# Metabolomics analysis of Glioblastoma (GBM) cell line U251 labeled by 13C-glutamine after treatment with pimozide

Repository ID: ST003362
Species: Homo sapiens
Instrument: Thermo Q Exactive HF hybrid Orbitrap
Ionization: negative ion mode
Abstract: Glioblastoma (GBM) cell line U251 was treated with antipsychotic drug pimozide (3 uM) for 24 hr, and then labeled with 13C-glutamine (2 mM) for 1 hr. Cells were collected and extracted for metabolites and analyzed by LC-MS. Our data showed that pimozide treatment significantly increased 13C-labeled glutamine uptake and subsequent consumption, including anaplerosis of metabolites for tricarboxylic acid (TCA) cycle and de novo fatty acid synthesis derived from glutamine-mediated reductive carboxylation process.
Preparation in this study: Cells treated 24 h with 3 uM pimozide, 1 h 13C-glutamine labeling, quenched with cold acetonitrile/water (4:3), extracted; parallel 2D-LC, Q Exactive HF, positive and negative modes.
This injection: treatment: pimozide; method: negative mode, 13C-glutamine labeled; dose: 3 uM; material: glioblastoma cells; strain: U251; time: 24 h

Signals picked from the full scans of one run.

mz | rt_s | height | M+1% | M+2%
197.067 | 368 | 2.7e5 | - | -
258.055 | 368 | 1.2e6 | - | -
203.799 | 368 | 1.0e6 | - | -
75.009 | 368 | 4.7e5 | - | -
151.061 | 368 | 4.5e5 | - | -
132.012 | 369 | 1.2e6 | - | -
189.035 | 370 | 9.2e5 | - | -
205.840 | 370 | 8.9e5 | - | -
202.802 | 370 | 3.2e5 | - | -
209.833 | 370 | 2.8e5 | - | -
125.873 | 370 | 2.1e5 | - | -
207.836 | 370 | 8.8e5 | - | -
200.805 | 370 | 1.4e6 | - | -
188.041 | 370 | 1.9e5 | - | -
165.019 | 370 | 2.1e5 | - | -
135.021 | 371 | 8.3e5 | - | -
186.017 | 371 | 2.4e5 | - | -
150.039 | 371 | 3.4e5 | - | -
601.152 | 371 | 3.1e5 | 38 | 50
178.054 | 371 | 3.0e5 | - | -
244.995 | 371 | 3.0e5 | - | -
344.994 | 371 | 1.8e5 | - | -
304.962 | 371 | 7.9e5 | - | -
338.943 | 371 | 5.9e5 | 9 | 52
115.004 | 371 | 4.4e5 | - | -
149.047 | 371 | 4.2e5 | - | -
356.994 | 371 | 3.0e5 | - | -
218.067 | 371 | 2.1e5 | - | -
195.033 | 371 | 2.1e5 | - | -
284.956 | 371 | 2.0e5 | - | -
412.091 | 371 | 1.9e5 | - | -
188.057 | 371 | 1.8e5 | - | -
162.023 | 371 | 7.2e5 | - | -
184.020 | 371 | 5.8e5 | - | -
264.959 | 371 | 2.1e5 | - | -
197.999 | 371 | 2.0e5 | - | -
176.056 | 371 | 1.9e5 | - | -
329.856 | 371 | 1.9e5 | - | -
378.974 | 371 | 2.3e5 | - | -
327.859 | 371 | 1.9e5 | - | -
